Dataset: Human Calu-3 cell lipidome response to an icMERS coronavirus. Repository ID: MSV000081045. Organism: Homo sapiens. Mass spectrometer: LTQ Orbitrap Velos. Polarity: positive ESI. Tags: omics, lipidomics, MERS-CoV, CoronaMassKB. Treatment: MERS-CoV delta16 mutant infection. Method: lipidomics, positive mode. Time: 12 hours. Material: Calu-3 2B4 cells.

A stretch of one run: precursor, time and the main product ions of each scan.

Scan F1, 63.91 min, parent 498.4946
Peak m/z,norm. int.
480.5409,176
479.5387,879
353.3976,108
298.3383,80
297.3347,667
296.3315,406
273.2989,105
270.3069,121
269.3033,999
268.3001,786
241.2723,564
240.2689,577
185.2104,67
184.2061,98

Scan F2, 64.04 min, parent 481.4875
Peak m/z,norm. int.
427.4748,282
426.5029,999
407.4640,53
406.4662,176
388.4492,43

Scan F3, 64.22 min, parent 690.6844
Peak m/z,norm. int.
673.7221,335
672.7183,718
671.8035,65
632.6732,361
631.7375,58
630.5835,116
579.4142,376
565.4091,999
549.5692,80
496.6888,680
453.3182,80
351.1347,80
265.2877,107
184.0304,217

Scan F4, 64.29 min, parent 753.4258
Peak m/z,norm. int.
736.4301,235
735.8052,68
379.3633,999
361.3628,369
339.9853,218

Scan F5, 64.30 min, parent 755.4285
Peak m/z,norm. int.
738.4629,521
737.7333,163
736.8781,42
695.6204,60
381.4063,796
380.4188,583
379.3782,999
363.4433,251
362.3751,151
361.3693,331
342.1212,215
341.0806,99
340.0184,178

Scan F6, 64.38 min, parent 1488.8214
Peak m/z,norm. int.
1471.4495,651
1468.2327,360
1437.3868,998
1404.9109,538
1390.0244,792
1365.4424,999
1304.1057,625
1232.4440,889
1184.1261,619
1181.2560,641
954.6487,966
914.6348,634
867.8220,387
700.6619,768

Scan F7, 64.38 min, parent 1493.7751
Peak m/z,norm. int.
1475.5131,624
1436.2770,170
1431.2953,188
1420.2633,177
1182.4492,163
931.9642,174
921.9187,165
919.5221,168
900.0518,261
891.7627,999
877.4724,351
869.4148,156
639.4454,277
573.1923,197

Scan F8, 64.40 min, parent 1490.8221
Peak m/z,norm. int.
1473.4761,338
1472.4623,288
1460.4076,262
1436.4222,201
1349.3024,201
1213.6370,330
1210.8500,383
1209.8679,369
1208.9724,347
1107.9930,261
941.8640,186
900.6084,999
899.6521,722
874.6178,365

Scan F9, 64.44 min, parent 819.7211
Peak m/z,norm. int.
819.7206,80
801.7831,112
185.9734,100
184.9562,275
183.9829,999

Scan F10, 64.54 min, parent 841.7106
Peak m/z,norm. int.
841.7040,64
782.6313,290
658.6393,194
657.6357,54
294.3071,40
293.3039,79
292.3004,56
184.0735,999
146.9821,57

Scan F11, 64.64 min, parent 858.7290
Peak m/z,norm. int.
840.8290,390
816.6885,152
815.6956,999
799.7587,117
798.7917,112
771.6721,75
735.7752,93
717.7101,227
673.6661,163
659.7811,69
496.5556,106
474.4414,274
385.2913,72
184.0105,138

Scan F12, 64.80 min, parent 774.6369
Peak m/z,norm. int.
756.7531,59
731.5334,96
633.7054,350
183.9904,999

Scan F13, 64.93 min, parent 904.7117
Peak m/z,norm. int.
887.9474,129
887.0553,205
886.1657,77
868.9305,61
846.8268,65
845.7070,220
844.6204,269
822.7162,130
817.7478,60
763.8701,97
721.8060,62
605.7118,51
592.5762,77
184.0160,999

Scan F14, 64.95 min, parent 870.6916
Peak m/z,norm. int.
852.8919,78
827.8021,53
812.8851,43
811.7742,109
810.8771,54
769.6132,65
685.7260,63
606.5511,47
184.0112,999

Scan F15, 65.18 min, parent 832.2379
Peak m/z,norm. int.
415.0378,239
400.9850,125
359.0293,184
355.0706,999
341.0183,280
299.0622,311
285.0103,205
281.0517,498
266.9996,127
239.0955,139
225.0433,158
221.0848,487
184.0736,317
149.0452,289

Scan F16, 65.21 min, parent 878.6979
Peak m/z,norm. int.
819.7501,323
818.7632,349
817.9482,48
737.7714,350
183.9941,999

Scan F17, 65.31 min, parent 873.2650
Peak m/z,norm. int.
855.7587,440
854.8608,351
830.6998,71
829.7567,141
814.7245,321
813.7224,711
812.7555,68
771.5709,75
688.7931,107
687.7117,158
599.5444,999
274.9628,70
185.0331,133
183.9817,447

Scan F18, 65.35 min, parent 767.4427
Peak m/z,norm. int.
750.6204,280
749.8449,417
708.6757,387
707.5969,611
669.6227,475
647.7577,361
646.7715,139
643.7447,136
642.7000,289
626.6810,190
620.7147,261
393.4698,999
375.4110,371
339.9831,254

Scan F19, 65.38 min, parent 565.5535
Peak m/z,norm. int.
548.5132,134
547.6464,397
351.3914,115
309.3198,999
297.3127,303
291.3295,302
253.2596,401
239.3012,166
197.1859,139
183.1956,217
169.1089,209
155.1589,209
141.1452,127
127.0094,141

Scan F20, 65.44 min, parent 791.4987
Peak m/z,norm. int.
773.8884,88
731.6445,69
693.7475,80
671.6712,62
667.6827,185
650.7355,220
649.7425,198
645.6866,124
606.6282,999
605.6228,106
435.4529,267
417.4684,144
321.9791,61
183.9940,251

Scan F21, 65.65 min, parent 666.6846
Peak m/z,norm. int.
648.6484,191
606.6582,91
554.3335,188
553.3347,111
542.4910,87
498.2754,275
497.2709,239
327.1747,103
311.2950,999
309.2776,93
301.2360,87
283.2626,126
267.2887,122
266.2847,115

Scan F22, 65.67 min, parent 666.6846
Peak m/z,norm. int.
649.5659,320
648.6495,999
631.4744,106
624.6903,69
610.4965,523
609.4792,156
608.6867,155
607.4853,58
606.5044,161
554.3802,117
542.6015,49
311.2860,307
309.2745,53

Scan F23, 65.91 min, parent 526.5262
Peak m/z,norm. int.
508.5727,287
507.5697,576
301.3302,102
300.3269,72
298.3385,179
297.3350,999
296.3317,634
273.2986,90
272.2952,74
270.3070,180
269.3036,891
268.3004,710

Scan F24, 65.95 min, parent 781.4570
Peak m/z,norm. int.
764.5081,154
763.8496,80
407.4295,999
389.4326,424
340.0225,198

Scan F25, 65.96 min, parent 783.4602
Peak m/z,norm. int.
766.2537,515
724.6097,362
723.5872,784
600.6212,61
599.6193,95
409.4516,819
408.4825,665
407.4754,999
390.4604,251
389.4218,524
342.0784,142
341.0703,89
340.0838,187
184.0461,62

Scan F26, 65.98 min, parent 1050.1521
Peak m/z,norm. int.
527.5870,54
526.5834,567
525.5803,999
524.5773,493
507.5701,69
297.3351,105
296.3319,128
269.3038,95
268.3007,136

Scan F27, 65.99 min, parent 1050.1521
Peak m/z,norm. int.
526.5461,442
525.6871,999
524.8389,531

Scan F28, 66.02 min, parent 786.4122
Peak m/z,norm. int.
786.4154,277
395.3520,218
339.2899,126
184.0735,999

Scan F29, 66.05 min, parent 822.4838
Peak m/z,norm. int.
805.6870,60
804.6876,182
779.8223,382
763.6657,904
724.5967,55
681.8088,75
549.6862,42
184.0367,999

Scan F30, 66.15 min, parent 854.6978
Peak m/z,norm. int.
836.8692,52
811.6548,249
810.6639,183
795.6976,184
794.7077,148
713.6971,203
712.6809,91
183.9553,999

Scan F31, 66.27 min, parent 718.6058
Peak m/z,norm. int.
524.5760,158
184.0733,999

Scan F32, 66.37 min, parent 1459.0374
Peak m/z,norm. int.
1441.3866,179
1440.5281,143
899.6399,190
897.7509,195
885.5322,999
871.6016,763
867.4700,443
859.5282,174
858.4860,151
857.6263,282
853.6274,601
841.6205,134
839.5662,155
575.5714,134

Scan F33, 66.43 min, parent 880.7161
Peak m/z,norm. int.
862.9082,86
821.7642,316
820.7591,109
798.7252,42
739.8016,740
697.7744,42
624.7296,61
623.7004,70
183.9889,999

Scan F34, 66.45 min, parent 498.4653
Peak m/z,norm. int.
481.5076,999
480.5027,955
479.8892,700

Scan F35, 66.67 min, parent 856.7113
Peak m/z,norm. int.
838.8393,50
715.7402,153
184.8761,40
183.9589,999

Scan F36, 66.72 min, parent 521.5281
Peak m/z,norm. int.
503.5862,625
468.2032,999
363.4249,434
349.4251,447
321.3728,494
307.3676,424
293.3029,457
279.3285,500
265.2877,432
251.2624,423
223.1977,442
209.2101,444
195.1811,432
149.1028,435

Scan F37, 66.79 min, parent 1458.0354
Peak m/z,norm. int.
1440.4248,472
1439.4744,456
897.7003,230
883.7212,396
882.5569,392
881.5474,258
880.7468,278
877.5585,249
865.5636,260
857.6272,999
605.7263,277
604.7948,253
603.6593,552
602.7013,454

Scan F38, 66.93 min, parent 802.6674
Peak m/z,norm. int.
784.9426,76
783.9047,55
661.8201,156
184.0183,999

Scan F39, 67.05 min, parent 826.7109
Peak m/z,norm. int.
767.5915,185
621.6173,125
605.5494,41
222.0141,91
184.0735,999
146.9820,122

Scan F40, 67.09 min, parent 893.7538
Peak m/z,norm. int.
710.6091,40
524.5760,171
185.0770,98
184.0734,999
146.9819,102

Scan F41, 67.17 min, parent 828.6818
Peak m/z,norm. int.
811.7391,44
810.8155,95
769.6364,145
768.6484,56
687.7349,100
629.6058,46
183.9587,999

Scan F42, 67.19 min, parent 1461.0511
Peak m/z,norm. int.
1443.5237,916
1442.6294,252
886.6621,730
885.5244,999
878.7715,356
872.7257,800
871.6517,328
868.7394,497
860.5789,521
859.6045,354
854.5955,360
853.6462,578
851.8370,293
840.7000,390

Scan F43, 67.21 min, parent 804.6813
Peak m/z,norm. int.
786.8669,46
663.6628,51
605.6067,321
183.9924,999

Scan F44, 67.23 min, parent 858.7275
Peak m/z,norm. int.
840.9127,103
717.8611,240
602.5330,69
601.5870,109
599.6693,42
186.0228,64
184.9783,215
183.9992,999

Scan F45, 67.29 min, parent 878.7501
Peak m/z,norm. int.
819.6249,999
695.6318,196
673.6497,282
603.5354,142
579.4632,55
184.0736,932
146.9821,184

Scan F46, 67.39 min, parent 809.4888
Peak m/z,norm. int.
792.2858,161
435.4376,999
417.4586,473
339.9987,167

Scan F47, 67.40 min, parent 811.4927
Peak m/z,norm. int.
794.6541,196
793.7758,190
792.8293,144
767.6700,206
752.6620,583
751.6118,999
627.6465,148
437.5067,576
436.5226,667
435.4994,617
419.4946,262
417.5012,374
340.0125,149
184.0424,90

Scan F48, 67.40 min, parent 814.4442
Peak m/z,norm. int.
814.4465,180
476.3870,69
451.4160,40
423.3838,180
395.3525,64
339.2899,384
184.0735,999

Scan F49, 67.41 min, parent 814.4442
Peak m/z,norm. int.
796.7679,255
795.8210,70
673.7274,51
629.7123,85
476.4413,999
474.4404,50
448.3737,103
423.3988,112
420.3293,155
392.3149,392
390.2657,41
364.2871,83
339.2886,135
183.9977,152

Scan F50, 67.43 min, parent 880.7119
Peak m/z,norm. int.
837.7081,98
821.7015,716
820.7394,999
819.7759,76
739.7651,58
183.9831,537

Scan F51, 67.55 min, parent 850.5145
Peak m/z,norm. int.
791.5944,318
667.6012,89
645.6155,124
400.9962,55
399.9962,42
274.9691,45
184.0735,999
146.9820,283

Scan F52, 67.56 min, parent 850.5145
Peak m/z,norm. int.
832.9059,60
807.6919,53
791.6754,999
576.5868,76
183.9766,43

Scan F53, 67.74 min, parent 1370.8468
Peak m/z,norm. int.
1354.2397,999
1353.2322,978
1337.9606,258
1335.1533,302
1328.4213,310
1312.3510,551
1311.3671,400
1298.1779,213
1287.1459,392
975.7234,229
795.6033,257
793.6953,277
663.7910,204
651.5302,277

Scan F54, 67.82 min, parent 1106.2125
Peak m/z,norm. int.
555.6174,58
554.6154,488
553.6127,999
552.6099,543
296.3321,57

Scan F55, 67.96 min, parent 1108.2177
Peak m/z,norm. int.
556.6210,185
555.6176,676
554.6152,999
553.6125,658
552.6094,165
297.3351,56

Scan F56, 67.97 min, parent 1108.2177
Peak m/z,norm. int.
556.6749,143
555.6833,634
554.7147,999
553.7669,761
552.7736,196

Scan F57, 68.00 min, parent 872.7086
Peak m/z,norm. int.
855.8025,101
854.9722,150
854.1881,68
814.7324,51
813.7571,96
813.0273,42
687.8013,154
183.9977,999

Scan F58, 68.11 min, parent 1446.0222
Peak m/z,norm. int.
1429.3774,331
1402.5668,223
1387.2289,328
899.6240,200
898.6188,319
897.6635,284
873.6370,256
872.6985,706
871.6456,999
855.5848,319
854.5522,858
853.5890,386
847.6007,243
845.5563,332

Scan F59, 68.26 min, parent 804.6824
Peak m/z,norm. int.
787.7990,52
786.8345,108
745.6558,63
663.8096,57
605.6619,333
522.5984,42
184.0187,999

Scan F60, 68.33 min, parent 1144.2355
Peak m/z,norm. int.
938.5310,270
860.9165,285
850.8531,248
845.1711,242
747.3433,268
592.6396,999
569.8115,265
552.6110,419
285.0450,264
252.9498,249
158.8491,249
138.9637,256
112.1252,253
103.9853,260

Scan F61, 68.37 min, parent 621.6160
Peak m/z,norm. int.
604.6703,448
603.6979,999
602.7856,144
579.7538,211
565.4005,394
561.5171,178
463.6518,189
453.5150,149
365.4424,229
351.3970,226
347.4020,219
323.3550,123
309.3557,124
297.3091,150

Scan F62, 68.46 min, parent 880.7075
Peak m/z,norm. int.
863.7793,66
863.1160,100
837.6821,98
821.6829,999
820.7026,544
819.7086,50
739.7467,63
605.5886,305
581.5204,46
579.4621,146
183.9524,518

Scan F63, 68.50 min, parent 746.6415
Peak m/z,norm. int.
728.7782,101
703.4709,132
605.5844,320
552.6681,999
546.6003,50
545.5015,61
518.5085,137
517.4844,225
489.4432,52
183.9886,642

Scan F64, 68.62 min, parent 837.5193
Peak m/z,norm. int.
820.5128,97
819.6764,52
778.6562,138
463.4712,999
445.4904,597
339.9892,154

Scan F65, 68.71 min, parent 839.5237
Peak m/z,norm. int.
822.6465,306
821.8484,219
792.6488,169
780.7266,718
779.6919,487
762.6503,120
465.5129,947
464.5056,542
463.4768,999
447.5121,538
446.5232,306
445.4404,526
342.0720,138
340.0380,165

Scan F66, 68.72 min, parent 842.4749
Peak m/z,norm. int.
825.7590,999
825.0080,181
782.5108,83
625.5741,326
597.5138,357
571.5128,83
569.4940,237
543.4632,86
521.4973,762
495.4856,486
392.2939,133
313.2300,85
287.1782,87
183.9155,76

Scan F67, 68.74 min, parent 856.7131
Peak m/z,norm. int.
839.0059,43
771.7784,71
184.0098,999

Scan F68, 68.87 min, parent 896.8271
Peak m/z,norm. int.
713.6329,110
691.6461,78
689.6391,70
207.9982,260
185.0767,45
184.0734,999
146.9820,186
109.1013,42
95.0854,40

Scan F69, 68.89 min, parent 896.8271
Peak m/z,norm. int.
879.8706,999
878.9579,479
862.0056,124
838.8709,217
837.7369,764
836.7099,261
811.7022,281
641.6694,116
625.6037,157
624.6814,133
599.6680,187
507.6826,136
479.5510,177
455.3317,158

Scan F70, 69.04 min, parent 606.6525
Peak m/z,norm. int.
589.6357,269
588.6132,384
551.4585,300
550.8544,62
548.6324,64
546.5685,72
396.4456,215
356.4081,484
341.3324,86
340.3514,987
312.2684,52
300.3244,350
284.2675,999
228.1515,115

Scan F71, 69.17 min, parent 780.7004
Peak m/z,norm. int.
763.7718,194
721.5281,43
577.6219,103
563.5749,363
549.5887,219
537.5920,140
535.5639,999
523.5722,233
521.5634,496
509.5333,819
507.5642,520
495.5306,494
493.5369,61
481.5450,270

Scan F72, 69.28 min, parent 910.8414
Peak m/z,norm. int.
852.6812,67
850.8729,58
825.6832,46
793.6072,188
766.5731,40
507.5173,49
504.3419,59
283.0185,72
186.0773,49
185.0770,122
184.0734,999
146.9818,45

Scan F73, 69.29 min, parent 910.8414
Peak m/z,norm. int.
893.9901,929
893.0809,860
863.7750,204
852.8708,999
851.7637,310
850.8466,390
847.6794,231
825.7672,286
635.6772,851
634.6743,449
581.5758,196
580.5787,237
507.5617,382
441.4418,303

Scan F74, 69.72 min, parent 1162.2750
Peak m/z,norm. int.
582.6292,658
581.8406,999
581.0593,639

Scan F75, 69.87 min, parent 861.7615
Peak m/z,norm. int.
843.9229,48
742.0340,57
498.9372,40
429.9583,41
186.0773,42
185.0767,146
184.0735,999
95.0849,63

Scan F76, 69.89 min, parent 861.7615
Peak m/z,norm. int.
844.7602,852
843.7590,999
825.8273,162
803.8877,141
802.6733,145
801.8288,355
676.7162,128
605.6884,232
579.5454,178
576.8061,181
561.6085,134
549.5128,179
523.5807,157
183.9194,144

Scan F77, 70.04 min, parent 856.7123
Peak m/z,norm. int.
838.8943,194
837.9444,96
797.8141,48
627.5953,43
602.6404,84
601.6361,78
600.6349,125
599.6385,152
574.6344,99
573.6793,106
184.0277,999

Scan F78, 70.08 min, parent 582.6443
Peak m/z,norm. int.
563.8939,999
353.6022,63
325.5848,95
324.5739,75
297.5543,76
296.5312,68

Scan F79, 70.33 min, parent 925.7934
Peak m/z,norm. int.
908.8723,999
907.8855,222
654.6520,89
652.6519,105
651.6215,123
626.6168,241
625.6263,198
604.6341,63
580.5995,352
579.6255,692
578.6663,528
577.6445,163
576.5996,112
575.6191,89

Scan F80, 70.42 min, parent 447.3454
Peak m/z,norm. int.
429.4274,49
307.1807,334
289.1319,999
148.9659,82
141.0651,834
99.0536,194
85.0678,244

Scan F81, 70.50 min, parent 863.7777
Peak m/z,norm. int.
551.4823,968
533.4794,848
437.7312,485
313.2501,999
312.9948,531
306.1558,540
179.1681,547
170.9826,569
159.8825,532
157.8058,530
123.1171,720
109.8952,523

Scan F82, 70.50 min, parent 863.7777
Peak m/z,norm. int.
846.9366,819
845.9704,999
605.7117,237
592.7613,262
590.6328,597
589.5312,570
577.6165,236
564.6703,364
563.6420,228
554.6889,240
552.7114,285
551.5512,885
533.5820,517
313.2621,547

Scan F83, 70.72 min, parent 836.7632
Peak m/z,norm. int.
819.8495,129
591.5950,317
577.6050,616
565.5815,208
563.5862,803
549.5871,457
537.5946,999

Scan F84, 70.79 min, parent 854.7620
Peak m/z,norm. int.
838.8649,151
837.8966,179
626.6120,140
601.5673,233
600.5641,371
599.5640,785
598.5557,999
597.5480,296
575.5695,179
574.5542,230
573.5421,372
572.5485,474
571.5253,230
510.5604,150

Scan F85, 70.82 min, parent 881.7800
Peak m/z,norm. int.
863.9553,93
822.7173,226
627.6685,137
626.5987,250
625.5944,630
624.5946,941
623.5891,299
601.5992,289
600.5696,636
599.5789,702
598.5917,999
597.5850,494
596.5524,91
574.5582,110

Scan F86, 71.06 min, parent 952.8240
Peak m/z,norm. int.
935.9067,999
934.9526,93
917.8512,56
679.6813,40
653.6559,569
652.7021,75
651.6733,105
650.6694,84
607.6431,510
606.6879,688
605.7278,278
603.6619,322
311.2830,41

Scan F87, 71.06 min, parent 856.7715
Peak m/z,norm. int.
856.7782,128
185.0770,112
184.0735,999

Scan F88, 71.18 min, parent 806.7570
Peak m/z,norm. int.
712.9238,40
535.4709,65
268.2727,89
267.2681,167
217.1219,41
186.0782,47
185.0771,134
184.0735,999
142.1228,43

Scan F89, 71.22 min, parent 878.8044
Peak m/z,norm. int.
861.9005,256
605.6392,495
604.6581,436
603.6871,114
579.6154,999
578.6679,998
577.7114,323

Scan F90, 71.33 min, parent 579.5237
Peak m/z,norm. int.
322.3445,227
321.3416,162
314.3558,182
313.3313,150
267.2877,151
266.2859,999
265.2991,988
248.2652,228
247.2874,215
240.2574,377
239.2726,576
137.1043,106
135.0766,121
123.1037,111

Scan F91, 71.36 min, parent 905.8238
Peak m/z,norm. int.
888.8674,305
888.0284,50
649.5651,66
621.5506,56
606.6136,755
605.6366,999
604.6619,563
603.6390,125
601.5867,41
